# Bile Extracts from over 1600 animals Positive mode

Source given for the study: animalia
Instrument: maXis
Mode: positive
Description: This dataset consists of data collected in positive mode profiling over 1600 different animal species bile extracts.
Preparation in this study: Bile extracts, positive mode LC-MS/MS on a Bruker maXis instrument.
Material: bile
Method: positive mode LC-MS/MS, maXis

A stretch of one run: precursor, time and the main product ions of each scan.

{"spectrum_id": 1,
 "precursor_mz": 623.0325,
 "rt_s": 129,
 "mz": [125.9911, 269.9399, 287.9477, 289.9408, 290.9303, 331.9537, 333.9507, 349.9635, 351.9607, 353.9567, 393.9692, 411.9828, 413.9785, 415.9729, 455.9843, 457.9829, 475.9932, 477.9890, 540.0060, 541.0110, 558.0167, 623.0309],
 "intensity": [67, 56, 50, 64, 61, 116, 49, 49, 85, 46, 211, 50, 153, 137, 149, 62, 236, 345, 999, 120, 317, 845]}

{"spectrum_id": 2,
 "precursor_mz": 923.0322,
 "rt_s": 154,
 "mz": [300.9647, 301.0704, 302.0770, 622.0189],
 "intensity": [55, 999, 223, 44]}

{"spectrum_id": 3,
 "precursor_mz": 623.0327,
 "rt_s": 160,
 "mz": [269.9339, 287.9499, 289.9421, 291.9391, 329.9578, 331.9521, 349.9619, 351.9601, 353.9507, 393.9696, 395.9666, 413.9765, 415.9704, 455.9836, 457.9836, 475.9938, 477.9874, 478.9845, 540.0062, 541.0094, 558.0153, 623.0322],
 "intensity": [58, 55, 70, 68, 45, 156, 47, 105, 60, 297, 50, 145, 162, 253, 72, 264, 417, 62, 999, 142, 326, 943]}

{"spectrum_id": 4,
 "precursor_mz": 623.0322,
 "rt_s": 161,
 "mz": [269.9357, 289.9420, 290.9261, 291.9408, 329.9598, 331.9515, 333.9484, 351.9615, 353.9494, 393.9697, 395.9646, 413.9756, 415.9752, 455.9888, 457.9834, 475.9921, 477.9892, 478.9883, 540.0055, 541.0094, 558.0152, 623.0326],
 "intensity": [59, 84, 61, 54, 52, 144, 51, 99, 60, 241, 59, 153, 160, 218, 99, 253, 463, 66, 999, 153, 388, 983]}

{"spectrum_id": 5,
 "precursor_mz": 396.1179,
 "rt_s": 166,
 "mz": [110.0545, 216.0923, 217.0547, 219.1054, 237.1035, 243.0885, 244.0967, 279.0831, 285.0880, 335.0638, 349.0573, 349.0809, 356.1135, 359.0677, 359.1356, 373.0807, 377.0781, 377.1418, 378.1527, 382.1118, 391.0819, 394.0841],
 "intensity": [131, 214, 174, 199, 131, 897, 499, 385, 174, 226, 380, 373, 201, 400, 320, 507, 267, 999, 448, 138, 228, 131]}

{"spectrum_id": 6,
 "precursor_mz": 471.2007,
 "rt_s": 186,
 "mz": [111.0951, 113.0255, 123.0109, 129.1041, 153.0676, 169.0615, 171.1118, 173.0859, 186.1056, 227.1764, 229.1607, 231.1154, 242.0957, 244.1484, 244.1756, 255.0089, 255.1239, 297.1570, 333.2405, 435.2132, 436.2192, 471.1952],
 "intensity": [47, 44, 42, 61, 43, 54, 66, 52, 45, 43, 45, 44, 43, 42, 44, 45, 41, 46, 43, 88, 49, 999]}

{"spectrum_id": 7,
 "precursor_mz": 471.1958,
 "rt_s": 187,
 "mz": [114.0646, 116.0687, 129.1003, 144.0834, 152.0366, 155.0807, 179.1159, 187.1236, 195.0807, 201.0726, 203.1016, 226.1675, 240.1327, 251.1220, 259.1130, 285.1223, 327.1231, 346.1225, 346.1723, 396.1594, 435.2186, 471.1982],
 "intensity": [33, 23, 28, 31, 35, 25, 37, 33, 29, 28, 31, 23, 27, 24, 59, 26, 39, 27, 30, 23, 109, 999]}

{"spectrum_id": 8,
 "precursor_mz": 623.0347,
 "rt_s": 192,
 "mz": [125.9917, 269.9378, 287.9493, 289.9405, 291.9380, 329.9591, 331.9531, 351.9626, 353.9543, 393.9705, 395.9671, 413.9746, 415.9715, 455.9867, 457.9853, 475.9951, 477.9890, 478.9867, 540.0064, 541.0128, 558.0182, 623.0308],
 "intensity": [53, 62, 63, 102, 54, 53, 118, 114, 64, 232, 55, 135, 172, 261, 75, 226, 424, 67, 990, 129, 319, 999]}

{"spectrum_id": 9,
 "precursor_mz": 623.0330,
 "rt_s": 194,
 "mz": [125.9893, 287.9452, 289.9447, 291.9413, 329.9596, 331.9521, 351.9605, 353.9641, 373.9677, 393.9698, 413.9782, 415.9723, 455.9859, 457.9802, 475.9959, 477.9909, 478.9855, 540.0056, 541.0099, 558.0164, 559.0209, 623.0329],
 "intensity": [46, 53, 85, 50, 53, 137, 83, 52, 50, 230, 142, 172, 209, 63, 246, 410, 62, 999, 106, 327, 54, 975]}

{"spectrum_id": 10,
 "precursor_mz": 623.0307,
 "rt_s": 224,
 "mz": [269.9366, 287.9474, 289.9419, 290.9289, 329.9642, 331.9490, 333.9504, 351.9607, 353.9534, 393.9706, 395.9679, 413.9790, 415.9712, 455.9859, 457.9769, 475.9928, 477.9898, 540.0045, 541.0113, 558.0167, 559.0162, 623.0320],
 "intensity": [42, 53, 75, 49, 43, 131, 42, 92, 55, 247, 56, 181, 160, 203, 76, 225, 411, 999, 121, 356, 50, 877]}

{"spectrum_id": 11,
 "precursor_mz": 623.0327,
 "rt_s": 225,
 "mz": [287.9478, 289.9395, 290.9277, 329.9567, 331.9539, 351.9652, 352.9505, 353.9484, 373.9689, 393.9713, 413.9775, 415.9717, 455.9873, 457.9850, 475.9920, 477.9872, 478.9817, 540.0066, 541.0110, 558.0161, 559.0253, 623.0312],
 "intensity": [50, 77, 45, 40, 130, 90, 42, 63, 41, 253, 140, 148, 204, 69, 212, 377, 48, 961, 112, 383, 43, 999]}

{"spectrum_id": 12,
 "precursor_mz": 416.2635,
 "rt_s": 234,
 "mz": [95.0873, 103.0412, 129.0755, 131.0827, 144.0875, 144.1062, 145.0426, 145.1012, 159.1158, 163.1496, 172.0005, 173.1293, 177.1311, 183.1098, 191.1350, 195.1363, 201.1217, 209.0753, 219.1361, 252.1616, 321.1673, 416.2688],
 "intensity": [89, 113, 87, 79, 96, 118, 103, 85, 203, 89, 161, 179, 139, 78, 126, 348, 205, 92, 211, 84, 202, 999]}

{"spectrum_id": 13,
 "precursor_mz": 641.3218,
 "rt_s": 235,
 "mz": [110.0744, 117.0711, 127.0748, 170.0968, 185.0938, 211.1539, 217.1109, 248.1212, 271.0552, 271.1387, 516.2619, 516.3037, 517.2782, 517.3246, 534.2224, 554.2339, 568.2170, 572.2254, 592.2224, 639.2861, 639.3410, 641.3207],
 "intensity": [42, 45, 50, 40, 52, 44, 40, 39, 42, 39, 64, 204, 81, 82, 40, 94, 70, 41, 44, 40, 41, 999]}

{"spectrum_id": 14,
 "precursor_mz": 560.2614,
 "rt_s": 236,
 "mz": [126.0254, 133.0999, 147.1180, 147.9741, 148.0066, 185.1661, 203.1061, 208.0666, 229.1950, 321.1479, 350.0834, 416.2663, 419.2249, 420.3004, 434.2438, 437.3197, 438.3081, 507.2693, 542.2813, 545.3422, 558.2441, 560.2677],
 "intensity": [197, 104, 172, 99, 154, 105, 103, 148, 125, 95, 98, 113, 95, 268, 104, 103, 493, 129, 122, 244, 371, 999]}

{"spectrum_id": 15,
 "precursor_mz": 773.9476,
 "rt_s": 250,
 "mz": [208.0630, 337.2513, 338.2543, 462.2658, 463.2695, 464.2675, 480.2769, 481.2796, 498.2875, 499.2901, 516.2981, 517.3004],
 "intensity": [206, 235, 65, 999, 287, 86, 153, 49, 237, 70, 408, 135]}

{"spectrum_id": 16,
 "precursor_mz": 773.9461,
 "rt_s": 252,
 "mz": [208.0631, 337.2513, 338.2546, 462.2656, 463.2687, 464.2675, 480.2775, 481.2805, 498.2866, 499.2918, 516.2970, 517.3013],
 "intensity": [216, 262, 61, 999, 311, 92, 172, 51, 247, 74, 418, 133]}

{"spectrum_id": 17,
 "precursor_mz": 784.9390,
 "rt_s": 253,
 "mz": [148.0051, 208.0627, 337.2509, 338.2535, 413.2683, 431.2742, 462.2663, 463.2679, 464.2679, 480.2748, 481.2797, 498.2881, 499.2925, 502.2592, 516.2980, 517.3028, 520.2686, 521.2695, 538.2803, 539.2841, 540.2767],
 "intensity": [70, 208, 198, 51, 89, 63, 999, 304, 111, 145, 54, 226, 61, 85, 423, 122, 161, 55, 886, 283, 81]}

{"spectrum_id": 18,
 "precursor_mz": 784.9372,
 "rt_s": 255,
 "mz": [148.0032, 208.0624, 337.2501, 338.2540, 413.2638, 431.2754, 462.2652, 463.2699, 464.2618, 480.2739, 498.2890, 499.2893, 502.2598, 516.2977, 517.3021, 518.3020, 520.2716, 521.2758, 538.2802, 539.2838, 540.2789],
 "intensity": [73, 166, 241, 55, 92, 62, 999, 281, 84, 152, 209, 53, 86, 386, 120, 43, 168, 50, 930, 280, 102]}

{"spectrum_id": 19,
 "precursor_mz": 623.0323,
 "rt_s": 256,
 "mz": [269.9378, 289.9421, 290.9268, 331.9529, 333.9501, 351.9594, 353.9543, 373.9648, 393.9702, 395.9664, 413.9773, 415.9716, 455.9848, 457.9839, 475.9940, 477.9889, 478.9838, 540.0046, 541.0054, 558.0160, 559.0195, 623.0301],
 "intensity": [47, 84, 44, 111, 50, 103, 46, 46, 247, 59, 149, 158, 192, 62, 226, 381, 48, 999, 109, 340, 42, 923]}

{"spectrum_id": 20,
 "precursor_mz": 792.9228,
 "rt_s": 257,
 "mz": [208.0636, 337.2537, 338.2562, 413.2630, 462.2636, 463.2688, 464.2632, 480.2776, 481.2889, 498.2839, 499.2878, 500.2139, 501.2196, 516.2983, 517.2955, 518.2181, 520.2515, 536.2236, 538.2793, 539.2780, 540.2613, 560.2651],
 "intensity": [362, 418, 84, 54, 999, 402, 69, 151, 48, 172, 72, 158, 41, 275, 96, 93, 55, 58, 320, 97, 43, 161]}

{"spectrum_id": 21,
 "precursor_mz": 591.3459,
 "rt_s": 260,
 "mz": [126.0218, 199.1557, 201.1254, 208.0611, 251.1847, 253.1949, 337.2531, 450.3105, 451.3151, 462.2687, 465.3309, 466.3262, 467.3390, 512.3248, 518.2045, 534.2143, 536.2299, 554.2422, 572.2556, 573.3422, 589.3375, 591.3483],
 "intensity": [54, 35, 43, 92, 71, 49, 60, 237, 33, 36, 36, 317, 93, 36, 46, 53, 41, 143, 319, 34, 56, 999]}

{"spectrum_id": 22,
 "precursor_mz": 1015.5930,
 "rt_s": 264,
 "mz": [208.0630, 337.2520, 338.2562, 462.2656, 463.2670, 464.2794, 465.2838, 466.2781, 480.2760, 481.2771, 482.2924, 483.2955, 486.2631, 498.2873, 499.2895, 500.2982, 504.2744, 516.2978, 517.3012, 522.2849, 523.2924],
 "intensity": [154, 183, 63, 999, 277, 932, 297, 92, 193, 40, 155, 43, 52, 259, 73, 63, 45, 378, 106, 156, 56]}

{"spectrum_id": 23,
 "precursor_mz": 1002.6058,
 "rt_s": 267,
 "mz": [464.2812, 465.2847, 466.2831, 482.2914, 483.2943],
 "intensity": [999, 325, 95, 150, 51]}

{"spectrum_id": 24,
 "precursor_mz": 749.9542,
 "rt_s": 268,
 "mz": [464.2809, 465.2844, 466.2816, 482.2910],
 "intensity": [999, 300, 96, 126]}

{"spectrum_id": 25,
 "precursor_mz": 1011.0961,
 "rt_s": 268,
 "mz": [462.2671, 463.2735, 464.2801, 465.2864, 466.2823, 480.2761, 482.2913, 483.2983, 484.2930, 498.2877, 500.3017, 501.3078, 504.2720, 516.2972, 517.3016, 522.1846, 522.2840, 523.2867, 524.2846, 999.6082, 1000.6019],
 "intensity": [150, 43, 999, 324, 105, 49, 454, 117, 64, 84, 168, 68, 74, 233, 46, 41, 765, 260, 74, 85, 49]}

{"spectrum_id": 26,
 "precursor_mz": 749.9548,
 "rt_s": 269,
 "mz": [464.2814, 465.2847, 466.2820, 482.2913],
 "intensity": [999, 306, 94, 119]}

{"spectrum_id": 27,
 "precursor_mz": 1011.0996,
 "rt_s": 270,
 "mz": [462.2669, 464.2806, 465.2859, 466.2836, 482.2904, 483.2937, 484.3011, 498.2822, 500.3036, 501.2987, 504.2737, 516.2963, 517.3035, 522.2849, 523.2878, 524.2864, 999.6086, 1000.6044],
 "intensity": [109, 999, 264, 80, 430, 127, 41, 72, 180, 50, 72, 169, 43, 832, 256, 93, 77, 44]}

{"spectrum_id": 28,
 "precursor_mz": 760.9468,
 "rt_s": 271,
 "mz": [464.2809, 465.2837, 466.2843, 482.2925, 483.2929, 486.2613, 487.2627, 504.2744, 505.2804, 522.2869, 523.2859, 524.2866],
 "intensity": [999, 282, 97, 128, 62, 206, 70, 306, 90, 550, 180, 56]}

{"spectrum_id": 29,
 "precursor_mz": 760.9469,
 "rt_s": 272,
 "mz": [339.2678, 464.2823, 465.2856, 466.2832, 482.2909, 483.2992, 486.2632, 487.2657, 504.2757, 505.2791, 522.2865, 523.2877, 524.2840],
 "intensity": [43, 999, 270, 95, 118, 43, 245, 73, 243, 73, 584, 165, 52]}

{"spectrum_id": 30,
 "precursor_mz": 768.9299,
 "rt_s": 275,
 "mz": [201.1596, 339.2728, 464.2822, 465.2840, 466.2830, 482.2874, 486.2635, 502.2337, 504.2681, 522.2850, 523.2853],
 "intensity": [51, 52, 999, 295, 70, 108, 69, 66, 86, 117, 58]}

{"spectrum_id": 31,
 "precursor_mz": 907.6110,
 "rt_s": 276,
 "mz": [100.0722, 208.0634, 215.1889, 239.0954, 337.2522, 338.2596, 354.1785, 354.2782, 355.2324, 355.2781, 372.2162, 372.2896, 373.2687, 373.2986, 390.3005, 408.3025, 409.3122, 410.3062, 464.2868, 465.2806, 466.2905, 482.2914],
 "intensity": [41, 61, 40, 55, 172, 110, 61, 999, 55, 282, 43, 525, 52, 80, 71, 267, 107, 43, 294, 86, 88, 62]}

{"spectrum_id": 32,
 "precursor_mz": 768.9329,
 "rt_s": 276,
 "mz": [339.2660, 464.2810, 465.2214, 465.2837, 466.2833, 482.2935, 486.2666, 504.2710, 522.2834, 523.2830],
 "intensity": [43, 999, 42, 321, 97, 102, 91, 92, 197, 42]}

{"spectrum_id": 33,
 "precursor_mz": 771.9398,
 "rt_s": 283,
 "mz": [161.1360, 201.1602, 208.0617, 339.2621, 462.2699, 464.2791, 465.2882, 466.2775, 482.2935, 486.2616, 487.2586, 488.2586, 502.2318, 503.2313, 504.2738, 505.2814, 522.2844, 523.2811, 524.2679, 544.2721],
 "intensity": [45, 52, 58, 81, 46, 982, 422, 114, 96, 264, 71, 40, 129, 69, 268, 114, 999, 253, 90, 119]}

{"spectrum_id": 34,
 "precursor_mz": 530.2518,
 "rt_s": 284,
 "mz": [130.0492, 139.0204, 145.0578, 155.1398, 179.0515, 199.0697, 211.0702, 222.1849, 223.1755, 237.1663, 238.1605, 239.1453, 240.1949, 263.1443, 280.1723, 281.1580, 281.1744, 298.1825, 308.1656, 309.1708, 452.3627, 455.2140],
 "intensity": [123, 220, 708, 214, 179, 372, 281, 779, 219, 133, 106, 355, 176, 642, 683, 163, 153, 193, 999, 211, 136, 198]}

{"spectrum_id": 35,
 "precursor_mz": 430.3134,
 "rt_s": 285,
 "mz": [95.0853, 107.0840, 111.0774, 135.1149, 139.1129, 144.0985, 149.1312, 151.1148, 163.1463, 181.1614, 205.1957, 206.1994, 223.2048, 233.1879, 251.1972, 269.1988, 287.2213, 288.2240, 325.2371, 326.2360, 353.2362, 430.3129],
 "intensity": [65, 62, 60, 102, 55, 181, 69, 55, 74, 96, 251, 62, 193, 68, 130, 57, 730, 156, 322, 79, 119, 999]}

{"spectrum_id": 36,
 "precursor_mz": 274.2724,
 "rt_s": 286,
 "mz": [97.0667, 106.0880, 107.0763, 133.0993, 135.0666, 135.1072, 139.0663, 161.1274, 167.1365, 175.1210, 195.1393, 199.9942, 212.2349, 230.2549, 244.0149, 247.0932, 253.9989, 256.2599, 257.2226, 257.2601, 261.0211, 274.2690],
 "intensity": [39, 84, 39, 46, 38, 52, 45, 35, 39, 43, 122, 54, 34, 50, 47, 33, 35, 166, 33, 53, 34, 999]}

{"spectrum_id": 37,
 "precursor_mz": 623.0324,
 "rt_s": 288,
 "mz": [204.9744, 287.9475, 289.9422, 290.9259, 331.9549, 349.9626, 351.9560, 353.9615, 373.9675, 393.9672, 413.9752, 415.9734, 416.9561, 455.9895, 457.9811, 475.9928, 477.9880, 478.9719, 540.0053, 541.0062, 558.0190, 623.0316],
 "intensity": [40, 68, 63, 59, 136, 41, 80, 44, 49, 206, 135, 136, 40, 182, 62, 222, 428, 52, 999, 122, 347, 961]}

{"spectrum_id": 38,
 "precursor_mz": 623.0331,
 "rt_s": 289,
 "mz": [125.9884, 269.9358, 289.9439, 291.9408, 331.9520, 333.9510, 351.9599, 352.9437, 353.9555, 393.9690, 395.9657, 413.9767, 415.9723, 455.9864, 457.9856, 475.9963, 477.9894, 540.0067, 541.0079, 558.0194, 559.0185, 623.0316],
 "intensity": [46, 46, 88, 40, 138, 52, 87, 41, 45, 235, 63, 158, 149, 181, 59, 243, 396, 999, 130, 317, 46, 975]}

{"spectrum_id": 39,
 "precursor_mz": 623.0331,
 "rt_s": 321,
 "mz": [125.9896, 289.9409, 329.9570, 331.9547, 349.9642, 351.9598, 353.9584, 373.9655, 393.9687, 413.9716, 415.9719, 455.9863, 457.9827, 475.9957, 477.9893, 540.0054, 541.0113, 558.0166, 559.0222, 623.0334],
 "intensity": [47, 78, 58, 129, 48, 108, 44, 46, 213, 139, 146, 190, 56, 219, 327, 999, 124, 349, 48, 986]}

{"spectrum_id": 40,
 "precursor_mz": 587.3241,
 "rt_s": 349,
 "mz": [121.0985, 131.0378, 135.1179, 145.1041, 173.0930, 173.1297, 185.1404, 187.1157, 187.1467, 189.1241, 199.1099, 223.1525, 257.1855, 267.1810, 275.1915, 276.1779, 365.2870, 393.2953, 394.2826, 411.2907, 412.2937, 449.2074],
 "intensity": [134, 113, 219, 94, 155, 91, 106, 97, 141, 96, 102, 106, 111, 160, 96, 110, 130, 175, 88, 999, 218, 91]}

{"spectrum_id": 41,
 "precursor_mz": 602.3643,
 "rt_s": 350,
 "mz": [106.0674, 122.0585, 126.0518, 140.0675, 152.0693, 170.0829, 188.0884, 189.0992, 199.0197, 206.0989, 217.0307, 219.9819, 220.0372, 250.0456, 313.2847, 318.0066, 449.2122, 500.2642, 500.3018, 501.3151, 518.3195, 519.3196],
 "intensity": [134, 355, 60, 456, 258, 98, 999, 99, 199, 237, 143, 52, 622, 65, 55, 51, 54, 60, 158, 69, 337, 171]}

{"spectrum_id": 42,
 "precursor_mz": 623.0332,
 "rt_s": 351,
 "mz": [204.9732, 287.9456, 289.9446, 290.9238, 331.9512, 333.9453, 351.9593, 353.9569, 371.9699, 393.9297, 393.9721, 395.9687, 413.9779, 415.9696, 455.9857, 457.9829, 475.9937, 477.9922, 540.0074, 541.0082, 558.0210, 623.0349],
 "intensity": [77, 89, 72, 47, 121, 60, 100, 54, 53, 58, 236, 103, 159, 113, 252, 78, 254, 365, 999, 125, 317, 893]}

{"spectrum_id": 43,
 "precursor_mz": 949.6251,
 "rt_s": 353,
 "mz": [104.1056, 184.0729, 478.3269, 496.3376, 497.3404, 498.3439],
 "intensity": [165, 402, 65, 999, 284, 53]}

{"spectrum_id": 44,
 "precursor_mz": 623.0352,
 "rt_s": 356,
 "mz": [125.9896, 204.9719, 269.9331, 289.9431, 290.9291, 331.9480, 351.9581, 353.9436, 391.9763, 393.9657, 413.9752, 415.9706, 455.9853, 457.9857, 475.9895, 477.9896, 478.9854, 539.9223, 540.0067, 541.0016, 558.0226, 623.0311],
 "intensity": [61, 56, 55, 72, 51, 101, 111, 61, 57, 209, 203, 183, 218, 89, 181, 379, 58, 60, 973, 96, 335, 999]}

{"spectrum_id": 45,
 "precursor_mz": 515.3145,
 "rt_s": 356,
 "mz": [102.0556, 104.1058, 146.9813, 208.0653, 313.2718, 314.2798, 459.2461, 460.2478],
 "intensity": [47, 210, 182, 42, 217, 47, 999, 80]}

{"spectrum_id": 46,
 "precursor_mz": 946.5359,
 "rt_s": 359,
 "mz": [104.1052, 117.0746, 155.0129, 224.1072, 238.1221, 239.1239, 252.0996, 256.1327, 257.1360, 292.0970, 299.2886, 397.2696, 398.2740, 422.3027, 440.2289, 440.3098, 441.3156, 459.2578, 496.3396, 504.3505, 518.3300, 529.2028],
 "intensity": [89, 49, 72, 266, 999, 317, 126, 781, 93, 123, 117, 248, 71, 122, 51, 198, 66, 79, 198, 77, 68, 151]}

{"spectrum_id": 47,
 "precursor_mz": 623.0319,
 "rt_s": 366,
 "mz": [287.9417, 289.9446, 290.9270, 309.9473, 331.9555, 333.9435, 351.9530, 353.9545, 373.9606, 393.9669, 413.9751, 415.9742, 455.9836, 457.9789, 475.9950, 477.9897, 478.9861, 540.0059, 540.9780, 541.0154, 558.0141, 623.0331],
 "intensity": [89, 57, 74, 48, 96, 59, 117, 65, 62, 251, 208, 136, 236, 75, 268, 427, 64, 999, 66, 179, 309, 993]}

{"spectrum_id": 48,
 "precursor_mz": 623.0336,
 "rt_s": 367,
 "mz": [125.9921, 287.9460, 289.9432, 291.9376, 331.9531, 351.9635, 352.9449, 373.9667, 393.9690, 413.9751, 415.9716, 416.9603, 455.9895, 475.9933, 477.9916, 478.9896, 539.9070, 540.0047, 541.0106, 558.0156, 559.0211, 623.0317],
 "intensity": [60, 67, 87, 68, 113, 102, 62, 65, 256, 145, 166, 62, 184, 263, 429, 63, 93, 999, 138, 326, 61, 930]}

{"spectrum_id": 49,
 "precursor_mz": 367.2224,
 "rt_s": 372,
 "mz": [95.0821, 105.0490, 143.0853, 144.0838, 159.1192, 175.0958, 216.1743, 288.1664, 309.2764, 310.2790, 349.2034, 350.2335],
 "intensity": [80, 48, 40, 65, 77, 49, 53, 50, 999, 190, 63, 48]}

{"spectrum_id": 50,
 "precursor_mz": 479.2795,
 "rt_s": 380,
 "mz": [310.3083, 341.3022, 342.3063, 381.3126],
 "intensity": [177, 999, 56, 105]}

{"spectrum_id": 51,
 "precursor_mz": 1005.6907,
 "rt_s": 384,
 "mz": [104.1065, 184.0715, 487.2828, 506.3591, 524.3713, 525.3729, 546.3459, 547.3515],
 "intensity": [119, 342, 59, 41, 999, 280, 102, 41]}

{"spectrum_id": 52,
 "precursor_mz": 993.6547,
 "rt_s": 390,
 "mz": [104.1078, 142.0284, 173.0157, 184.0756, 258.1071, 327.3090, 327.3365, 341.3043, 421.2272, 421.2704, 425.3049, 426.3076, 450.3341, 468.3430, 469.3499, 470.3275, 490.3221, 512.2931, 524.3671, 525.3072, 525.3704, 526.2757],
 "intensity": [134, 102, 113, 272, 100, 114, 128, 264, 102, 136, 620, 147, 272, 999, 183, 103, 100, 152, 430, 102, 226, 107]}

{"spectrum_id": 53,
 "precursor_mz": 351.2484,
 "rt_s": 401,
 "mz": [104.0853, 124.9995, 163.1523, 184.0732, 264.1873, 264.2703, 265.2701],
 "intensity": [49, 185, 58, 999, 50, 788, 178]}

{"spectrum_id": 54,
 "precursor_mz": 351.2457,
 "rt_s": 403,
 "mz": [124.9998, 125.1364, 184.0718, 185.0764, 264.2214, 264.2635, 265.2605],
 "intensity": [194, 43, 999, 79, 46, 563, 129]}

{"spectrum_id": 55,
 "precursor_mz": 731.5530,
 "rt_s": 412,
 "mz": [184.0732, 185.0741, 377.2653, 378.2701],
 "intensity": [999, 58, 815, 174]}

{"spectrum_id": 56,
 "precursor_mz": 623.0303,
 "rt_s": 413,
 "mz": [125.9918, 269.9356, 274.9328, 289.9339, 290.9244, 291.9419, 329.9606, 331.9534, 351.9573, 393.9668, 413.9710, 415.9679, 455.9866, 457.9872, 475.9940, 477.9901, 478.9785, 540.0057, 541.0105, 558.0143, 559.0205, 623.0343],
 "intensity": [47, 58, 46, 71, 54, 57, 48, 91, 78, 260, 167, 150, 254, 80, 243, 332, 54, 999, 120, 339, 59, 990]}

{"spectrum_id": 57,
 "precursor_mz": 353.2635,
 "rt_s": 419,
 "mz": [124.9979, 184.0723, 185.0747, 256.2541, 264.2643, 265.2706],
 "intensity": [94, 999, 61, 42, 602, 124]}

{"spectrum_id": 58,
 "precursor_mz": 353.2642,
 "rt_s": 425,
 "mz": [96.0766, 98.9862, 119.0888, 124.9996, 142.9855, 178.0932, 184.0728, 185.0794, 264.2669, 265.2721, 295.1965, 313.1909, 314.1993, 331.2210, 332.2090, 333.2252, 353.2632],
 "intensity": [57, 44, 48, 277, 47, 47, 999, 73, 673, 133, 43, 63, 63, 92, 92, 50, 590]}

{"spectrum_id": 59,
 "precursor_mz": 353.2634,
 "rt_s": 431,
 "mz": [104.1050, 109.1015, 124.9939, 133.0646, 184.0706, 185.0732, 186.0801, 189.0457, 264.2668, 265.2744],
 "intensity": [69, 50, 128, 47, 999, 60, 57, 50, 629, 125]}

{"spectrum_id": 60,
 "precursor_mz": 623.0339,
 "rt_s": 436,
 "mz": [248.9818, 269.9326, 274.9230, 290.9195, 291.9325, 292.9247, 331.9550, 332.9404, 351.9565, 393.9718, 395.9653, 413.9766, 415.9674, 455.9888, 457.9823, 475.9825, 477.9865, 478.9861, 540.0035, 541.0118, 558.0156, 623.0277],
 "intensity": [81, 67, 63, 105, 62, 62, 158, 62, 130, 235, 93, 174, 140, 215, 86, 166, 465, 102, 999, 83, 335, 902]}

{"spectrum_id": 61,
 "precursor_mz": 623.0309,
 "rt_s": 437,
 "mz": [287.9445, 288.9288, 289.9393, 290.9236, 331.9567, 333.9529, 351.9455, 352.9468, 353.9553, 393.9710, 413.9746, 415.9711, 455.9905, 457.9755, 475.9938, 477.9911, 478.9932, 540.0052, 541.0093, 558.0131, 559.0176, 623.0295],
 "intensity": [54, 55, 89, 71, 242, 49, 81, 52, 84, 226, 179, 131, 224, 79, 215, 427, 77, 907, 135, 336, 49, 999]}

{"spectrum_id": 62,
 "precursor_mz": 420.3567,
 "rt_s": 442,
 "mz": [98.9883, 107.0512, 116.9980, 125.0029, 155.0111, 156.0141, 173.0945, 321.1422, 390.2551, 418.3454, 420.3588],
 "intensity": [26, 22, 30, 24, 51, 24, 25, 30, 25, 230, 999]}

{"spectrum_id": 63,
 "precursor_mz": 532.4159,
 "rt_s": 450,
 "mz": [120.0831, 133.0818, 184.0764, 195.1131, 198.1250, 230.1173, 244.0831, 244.1310, 256.1192, 292.0800, 295.9907, 473.3078, 486.4261, 532.4108],
 "intensity": [47, 25, 29, 23, 26, 50, 31, 124, 59, 26, 24, 31, 34, 999]}
